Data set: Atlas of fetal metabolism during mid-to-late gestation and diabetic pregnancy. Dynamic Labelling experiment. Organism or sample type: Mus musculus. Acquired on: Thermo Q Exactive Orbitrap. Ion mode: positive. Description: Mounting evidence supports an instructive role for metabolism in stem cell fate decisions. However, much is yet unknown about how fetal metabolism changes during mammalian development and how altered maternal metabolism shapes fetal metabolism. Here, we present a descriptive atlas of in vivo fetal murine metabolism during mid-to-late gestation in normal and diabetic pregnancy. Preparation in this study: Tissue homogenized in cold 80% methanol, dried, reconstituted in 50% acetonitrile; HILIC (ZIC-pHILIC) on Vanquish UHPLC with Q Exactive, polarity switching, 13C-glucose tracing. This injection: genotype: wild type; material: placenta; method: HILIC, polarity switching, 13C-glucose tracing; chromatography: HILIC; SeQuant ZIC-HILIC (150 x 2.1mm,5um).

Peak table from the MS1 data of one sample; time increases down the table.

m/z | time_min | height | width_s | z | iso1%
381.0782 | 8.05 | 1.7e4 | 28 | - | -
116.0341 | 8.11 | 1.3e5 | 13 | - | -
218.1495 | 8.11 | 1.2e5 | 19 | - | -
155.1064 | 8.11 | 5.8e4 | 138 | - | -
184.1079 | 8.11 | 3.4e4 | 22 | - | -
144.1017 | 8.11 | 3.3e4 | 67 | - | -
112.1163 | 8.11 | 3.0e4 | 50 | - | -
141.0657 | 8.11 | 2.7e4 | 19 | - | -
246.0791 | 8.11 | 2.6e4 | 22 | - | -
253.1082 | 8.11 | 2.1e4 | 115 | - | -
257.1487 | 8.11 | 2.1e4 | 450 | - | -
136.0755 | 8.11 | 9.9e3 | 61 | - | -
131.1623 | 8.11 | 9.6e3 | 60 | - | -
98.9841 | 8.16 | 1.2e5 | 16 | - | -
116.0707 | 8.16 | 1.2e5 | 25 | - | -
412.1117 | 8.16 | 1.2e5 | 16 | - | -
104.1072 | 8.16 | 9.1e4 | 22 | - | -
146.9817 | 8.16 | 8.1e4 | 19 | - | -
88.1125 | 8.16 | 7.6e4 | 13 | - | -
186.1233 | 8.16 | 5.3e4 | 163 | - | -
98.0603 | 8.16 | 5.1e4 | 19 | - | -
193.1331 | 8.16 | 3.9e4 | 102 | - | -
157.0605 | 8.16 | 3.6e4 | 16 | - | -
473.1368 | 8.16 | 3.2e4 | 16 | - | -
145.0494 | 8.16 | 2.9e4 | 25 | - | -
106.0864 | 8.16 | 2.3e4 | 109 | - | -
531.1348 | 8.16 | 2.2e4 | 19 | - | -
161.1283 | 8.16 | 2.0e4 | 41 | - | -
98.9808 | 8.16 | 1.6e4 | 22 | - | -
156.0420 | 8.16 | 1.5e4 | 16 | - | -
153.0907 | 8.16 | 1.1e4 | 86 | - | -
71.0713 | 8.16 | 9.6e3 | 16 | - | -
184.0596 | 8.21 | 1.3e5 | 19 | - | -
158.0446 | 8.21 | 1.2e5 | 16 | - | -
250.0927 | 8.21 | 1.2e5 | 22 | - | -
74.0242 | 8.21 | 1.1e5 | 16 | - | -
284.0317 | 8.21 | 8.8e4 | 22 | - | -
360.1490 | 8.21 | 8.6e4 | 22 | - | -
384.1140 | 8.21 | 6.1e4 | 16 | - | -
298.0962 | 8.21 | 5.6e4 | 19 | - | -
417.1416 | 8.21 | 5.1e4 | 16 | - | -
325.1118 | 8.21 | 4.5e4 | 25 | - | -
504.1786 | 8.21 | 4.3e4 | 16 | - | -
366.0234 | 8.21 | 3.4e4 | 19 | - | -
548.1695 | 8.21 | 3.3e4 | 13 | - | -
141.1132 | 8.21 | 2.6e4 | 105 | - | -
161.0918 | 8.21 | 2.5e4 | 13 | - | -
449.0867 | 8.21 | 2.5e4 | 13 | - | -
228.0365 | 8.21 | 2.4e4 | 22 | - | -
80.9732 | 8.21 | 2.2e4 | 13 | - | -
576.1910 | 8.21 | 1.6e4 | 25 | - | -
112.0759 | 8.21 | 1.3e4 | 83 | - | -
342.1385 | 8.21 | 1.2e4 | 70 | - | -
340.0273 | 8.26 | 1.2e5 | 28 | - | -
238.0915 | 8.26 | 9.5e4 | 16 | - | -
178.0082 | 8.26 | 8.4e4 | 22 | - | -
263.0490 | 8.26 | 8.1e4 | 22 | - | -
374.0949 | 8.26 | 5.6e4 | 13 | - | -
198.0365 | 8.26 | 5.1e4 | 16 | - | -
361.0735 | 8.26 | 4.7e4 | 16 | - | -
345.1046 | 8.26 | 4.5e4 | 13 | - | -
133.0606 | 8.26 | 4.3e4 | 16 | - | -
285.1187 | 8.26 | 3.7e4 | 19 | - | -
184.0521 | 8.26 | 3.2e4 | 13 | - | -
81.0703 | 8.26 | 9.1e3 | 28 | - | -
260.0734 | 8.32 | 1.3e5 | 16 | - | -
134.0811 | 8.32 | 4.2e4 | 13 | - | -
518.1286 | 8.32 | 3.0e4 | 12 | - | -
324.0446 | 8.32 | 2.4e4 | 19 | - | -
771.2599 | 8.32 | 1.3e4 | 16 | - | -
310.1124 | 8.37 | 9.1e4 | 16 | - | -
450.1565 | 8.37 | 5.8e4 | 12 | - | -
292.1017 | 8.37 | 5.6e4 | 16 | - | -
148.0712 | 8.37 | 5.0e4 | 19 | - | -
271.1027 | 8.37 | 4.6e4 | 19 | - | -
199.1804 | 8.37 | 3.2e4 | 99 | - | -
319.0155 | 8.37 | 2.9e4 | 12 | - | -
186.2214 | 8.37 | 1.5e4 | 51 | - | -
173.0919 | 8.37 | 1.4e4 | 42 | - | -
103.9558 | 8.37 | 9.2e3 | 54 | - | -
175.0824 | 8.42 | 1.1e5 | 13 | - | -
144.9820 | 8.42 | 6.8e4 | 400 | - | -
216.9842 | 8.42 | 5.3e4 | 13 | - | -
140.0106 | 8.42 | 4.8e4 | 16 | - | -
304.0994 | 8.42 | 3.9e4 | 13 | - | -
249.1074 | 8.42 | 2.9e4 | 13 | - | -
298.0517 | 8.42 | 1.8e4 | 13 | - | -
546.1497 | 8.42 | 1.8e4 | 13 | - | -
248.1596 | 8.42 | 1.8e4 | 22 | - | -
328.1243 | 8.42 | 1.7e4 | 12 | - | -
193.0314 | 8.42 | 1.5e4 | 13 | - | -
305.0102 | 8.42 | 1.3e4 | 13 | - | -
96.0892 | 8.42 | 1.1e4 | 188 | - | -
107.0858 | 8.42 | 7.7e3 | 48 | - | -
560.0776 | 8.47 | 1.2e5 | 13 | 1 | 16
100.0219 | 8.47 | 1.1e5 | 19 | - | -
282.1178 | 8.47 | 6.1e4 | 16 | - | -
378.0687 | 8.47 | 4.1e4 | 16 | - | -
212.0794 | 8.47 | 3.6e4 | 38 | - | -
188.0552 | 8.47 | 3.0e4 | 16 | - | -
